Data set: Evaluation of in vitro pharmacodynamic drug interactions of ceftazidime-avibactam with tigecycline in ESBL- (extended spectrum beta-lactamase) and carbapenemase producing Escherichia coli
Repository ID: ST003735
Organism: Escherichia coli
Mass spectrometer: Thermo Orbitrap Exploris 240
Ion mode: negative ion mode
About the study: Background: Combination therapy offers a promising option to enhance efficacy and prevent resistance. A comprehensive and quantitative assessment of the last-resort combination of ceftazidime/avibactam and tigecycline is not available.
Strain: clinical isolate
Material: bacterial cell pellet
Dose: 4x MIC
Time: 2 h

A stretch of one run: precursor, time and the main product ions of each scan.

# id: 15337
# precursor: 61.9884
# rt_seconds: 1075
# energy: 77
        mz   Relative
=====================
   45.9935          7
   61.9885        100

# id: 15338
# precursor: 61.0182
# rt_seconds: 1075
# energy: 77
        mz   Relative
=====================
   60.9929          1
   61.0182        100

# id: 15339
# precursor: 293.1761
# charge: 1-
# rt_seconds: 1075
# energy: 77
        mz   Relative
=====================
   71.0143          7
  192.1160          9
  220.1475         54
  221.1551        100
  236.1057         68
  263.3261          7
  274.8823         26
  293.1779          7

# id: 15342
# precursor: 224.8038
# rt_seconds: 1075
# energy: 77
        mz   Relative
=====================
   76.0948         18
   98.0787         16
  126.9057         60
  224.8031        100

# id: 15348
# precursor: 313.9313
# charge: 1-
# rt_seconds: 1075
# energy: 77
        mz   Relative
=====================
   61.9885        100
   84.0858          8
  100.0601         11
  189.8182         10

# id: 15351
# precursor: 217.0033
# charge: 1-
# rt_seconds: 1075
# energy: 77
        mz   Relative
=====================
   59.0139        100
   88.9588          8
  110.8657          8
  174.9933         21

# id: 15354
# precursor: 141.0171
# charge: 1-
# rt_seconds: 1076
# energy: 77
        mz   Relative
=====================
   59.0140        100

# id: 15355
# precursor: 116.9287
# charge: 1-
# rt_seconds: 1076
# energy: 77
        mz   Relative
=====================
   73.0294          7
   90.0113          2
   99.9258         33
  116.9287        100

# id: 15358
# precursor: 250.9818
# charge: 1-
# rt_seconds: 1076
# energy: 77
        mz   Relative
=====================
   67.2673         88
  110.2017         79
  127.6038        100
  165.9049         90

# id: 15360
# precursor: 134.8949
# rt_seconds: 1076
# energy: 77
        mz   Relative
=====================
   61.9226          7
   99.9263         16
  134.8950        100

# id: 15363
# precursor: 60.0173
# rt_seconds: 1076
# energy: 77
        mz   Relative
=====================
   60.0173        100

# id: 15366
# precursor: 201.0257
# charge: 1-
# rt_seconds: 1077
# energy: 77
        mz   Relative
=====================
   51.3524          4
   55.7098          5
   59.0139        100
   87.6035          5
  164.7019          4
  167.0018          5
  201.0264          6

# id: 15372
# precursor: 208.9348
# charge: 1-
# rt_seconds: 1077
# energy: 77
        mz   Relative
=====================
   53.7191         89
   81.1206        100

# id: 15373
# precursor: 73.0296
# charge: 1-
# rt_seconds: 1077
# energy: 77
        mz   Relative
=====================
   44.5272          5
   73.0296        100

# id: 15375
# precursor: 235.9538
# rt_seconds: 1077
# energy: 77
        mz   Relative
=====================
   69.1793         90
   71.7640         89
   81.0264         90
  119.4790         93
  135.4090         84
  140.0187         90
  141.5853         81
  150.7581         83
  152.5390        100
  165.8526         92
  169.7249         92
  171.5128         95
  184.5678         84

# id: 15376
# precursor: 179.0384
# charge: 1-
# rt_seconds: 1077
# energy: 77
        mz   Relative
=====================
   88.4729         87
   89.3028        100
   93.6255         99

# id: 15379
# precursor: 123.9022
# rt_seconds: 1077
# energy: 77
        mz   Relative
=====================
   62.3894          9
   62.4791          8
   95.0817          8
  114.5922         10
  123.9023        100

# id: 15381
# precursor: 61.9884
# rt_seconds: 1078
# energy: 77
        mz   Relative
=====================
   45.9935          7
   61.9885        100

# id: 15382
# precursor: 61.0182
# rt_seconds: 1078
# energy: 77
        mz   Relative
=====================
   60.9931          1
   61.0182        100

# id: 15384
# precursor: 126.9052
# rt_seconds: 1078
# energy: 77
        mz   Relative
=====================
   44.9531          2
   44.9982          7
   59.0138          4
  126.9053        100

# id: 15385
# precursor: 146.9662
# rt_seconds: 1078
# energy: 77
        mz   Relative
=====================
   41.1689          2
   61.9885        100
   79.0891          2
  120.0581          2

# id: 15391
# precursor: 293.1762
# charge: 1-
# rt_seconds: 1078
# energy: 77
        mz   Relative
=====================
   71.0139          9
   84.8658          9
  166.0048         10
  192.1161         11
  220.1469         47
  221.1552        100
  236.1052         44
  274.8803         15

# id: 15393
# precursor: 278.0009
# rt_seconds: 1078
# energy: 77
        mz   Relative
=====================
   74.1699         81
  118.5397         77
  148.3883         82
  156.5465        100

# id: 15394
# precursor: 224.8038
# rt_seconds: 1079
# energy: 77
        mz   Relative
=====================
   51.9613         18
   68.0409         17
  110.9917         16
  126.9058         73
  137.0177         18
  224.8032        100

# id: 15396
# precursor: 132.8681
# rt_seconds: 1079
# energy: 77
        mz   Relative
=====================
   71.0140         45
   72.9938         10
   89.0246         12
  115.0040         85
  132.8682        100

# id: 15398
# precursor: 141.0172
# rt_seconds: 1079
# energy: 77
        mz   Relative
=====================
   59.0140        100

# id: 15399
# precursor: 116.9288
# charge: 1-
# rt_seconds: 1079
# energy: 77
        mz   Relative
=====================
   73.0296          5
   79.0073          2
   99.9260         33
  116.9288        100

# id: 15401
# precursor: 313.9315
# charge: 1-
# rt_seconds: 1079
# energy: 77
        mz   Relative
=====================
   53.3133          8
   56.2900          8
   58.8536          7
   61.9884        100
  100.8408         10
  118.0607          8
  292.9374          8

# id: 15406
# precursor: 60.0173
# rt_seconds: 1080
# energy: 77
        mz   Relative
=====================
   59.0141          1
   60.0173        100

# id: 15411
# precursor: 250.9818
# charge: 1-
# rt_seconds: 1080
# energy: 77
        mz   Relative
=====================
   52.3685         86
   56.9899         77
   78.8600         75
   83.7780        100
  106.9866         98
  119.2362         81
  135.8283         94

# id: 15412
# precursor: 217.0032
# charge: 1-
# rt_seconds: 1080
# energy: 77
        mz   Relative
=====================
   59.0139        100
   83.0140         14
  119.9952         14
  174.9932         30

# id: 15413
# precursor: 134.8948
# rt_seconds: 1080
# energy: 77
        mz   Relative
=====================
   79.0064          4
   99.9256         10
  134.8949        100

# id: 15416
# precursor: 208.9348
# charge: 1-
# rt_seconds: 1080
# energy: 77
        mz   Relative
=====================
   53.1260         74
   96.5761         79
  120.8820         76
  133.8155         80
  166.2246         79
  203.8100        100

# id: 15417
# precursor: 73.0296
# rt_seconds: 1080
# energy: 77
        mz   Relative
=====================
   44.0245          4
   73.0297        100

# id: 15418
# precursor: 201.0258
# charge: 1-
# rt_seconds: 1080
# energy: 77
        mz   Relative
=====================
   59.0139        100
   60.5861          4
   98.4835          4
  113.2997          5
  118.5858          4
  157.0358          6
  201.0261          9

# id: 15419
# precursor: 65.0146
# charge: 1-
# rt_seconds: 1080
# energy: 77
        mz   Relative
=====================
   43.3992          3
   65.0146        100

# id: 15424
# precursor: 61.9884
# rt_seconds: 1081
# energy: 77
        mz   Relative
=====================
   45.9935          6
   61.9885        100

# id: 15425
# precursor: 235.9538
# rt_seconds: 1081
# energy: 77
        mz   Relative
=====================
   53.4856        100
   54.3462         99
  192.1179         99
  204.3609        100

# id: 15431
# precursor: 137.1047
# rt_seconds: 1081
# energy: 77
        mz   Relative
=====================
   53.0599         16
   75.0810         14
   94.9808         29
  137.1048        100

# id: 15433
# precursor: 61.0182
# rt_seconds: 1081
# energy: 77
        mz   Relative
=====================
   60.9932          1
   61.0182        100

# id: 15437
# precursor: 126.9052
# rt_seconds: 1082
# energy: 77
        mz   Relative
=====================
   43.1299          2
   44.9983          8
   46.3062          2
   68.1982          2
   98.1709          2
  117.5066          2
  126.9053        100

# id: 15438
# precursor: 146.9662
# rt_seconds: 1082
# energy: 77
        mz   Relative
=====================
   45.9936          4
   49.1564          2
   53.9687          2
   61.9885        100
  126.4701          2
  132.5792          3

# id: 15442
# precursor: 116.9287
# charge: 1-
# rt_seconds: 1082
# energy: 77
        mz   Relative
=====================
   73.0295          3
   83.9556          2
   99.9259         40
  116.9287        100

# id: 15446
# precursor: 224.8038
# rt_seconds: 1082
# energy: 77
        mz   Relative
=====================
  116.0245         13
  116.9996         13
  126.9055         76
  148.0144         13
  224.8042        100

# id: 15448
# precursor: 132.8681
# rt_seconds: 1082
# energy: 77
        mz   Relative
=====================
   71.0141         29
   72.9935         12
  115.0039         61
  132.8682        100

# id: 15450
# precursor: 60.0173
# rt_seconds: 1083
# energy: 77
        mz   Relative
=====================
   60.0173        100

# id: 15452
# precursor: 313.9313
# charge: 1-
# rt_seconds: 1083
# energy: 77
        mz   Relative
=====================
   57.9596         11
   61.9884        100
   68.4312         11
   73.2779         11
   74.2143         11
  103.3329         13
  114.6601         12
  191.2660         12

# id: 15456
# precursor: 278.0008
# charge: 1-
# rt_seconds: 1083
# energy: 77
        mz   Relative
=====================
   74.7458         88
  178.9481         95
  231.1883        100

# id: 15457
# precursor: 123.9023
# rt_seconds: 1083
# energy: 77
        mz   Relative
=====================
   58.1221         11
   72.1136         13
   74.9292         11
  123.9025        100

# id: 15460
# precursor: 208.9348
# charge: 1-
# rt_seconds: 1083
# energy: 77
        mz   Relative
=====================
   78.9157        100
   87.1399         90

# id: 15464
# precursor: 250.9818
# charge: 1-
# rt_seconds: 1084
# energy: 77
        mz   Relative
=====================
   71.1651         94
   74.3933         97
   94.2321        100
  113.7063         93
  134.4344         87
  153.7576         83

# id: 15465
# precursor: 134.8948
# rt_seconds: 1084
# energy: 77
        mz   Relative
=====================
   43.7683          5
   50.6091          5
   53.3498          5
   99.9262         12
  134.8949        100

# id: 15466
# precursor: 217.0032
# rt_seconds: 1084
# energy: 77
        mz   Relative
=====================
   59.0138        100
   66.9427         13
  149.9948         13
  174.9939         28

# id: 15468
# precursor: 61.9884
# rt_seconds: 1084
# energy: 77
        mz   Relative
=====================
   45.9935          6
   61.9885        100

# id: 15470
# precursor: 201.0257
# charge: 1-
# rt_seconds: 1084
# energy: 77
        mz   Relative
=====================
   59.0140        100
   84.0762          7
  139.1435          7
  201.0263         14

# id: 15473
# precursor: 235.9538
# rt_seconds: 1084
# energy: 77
        mz   Relative
=====================
   51.5655         90
   58.1449         94
   58.4945         98
   91.2646         84
   94.4232         89
  184.7380        100

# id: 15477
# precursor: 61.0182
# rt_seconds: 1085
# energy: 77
        mz   Relative
=====================
   61.0182        100

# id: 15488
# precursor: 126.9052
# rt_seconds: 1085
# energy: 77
        mz   Relative
=====================
   43.0306          2
   44.9983          5
  126.9053        100

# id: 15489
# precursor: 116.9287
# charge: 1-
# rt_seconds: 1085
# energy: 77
        mz   Relative
=====================
   48.5585          2
   58.4535          2
   60.4623          2
   63.8324          2
   73.0296          3
   87.7153          2
   99.9260         32
  116.9287        100

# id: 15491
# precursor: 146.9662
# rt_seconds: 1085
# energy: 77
        mz   Relative
=====================
   43.3158          2
   44.6363          2
   46.6144          3
   47.7815          2
   61.9885        100
   62.9460          2
   65.1695          2
   85.0123          3
  109.6316          3
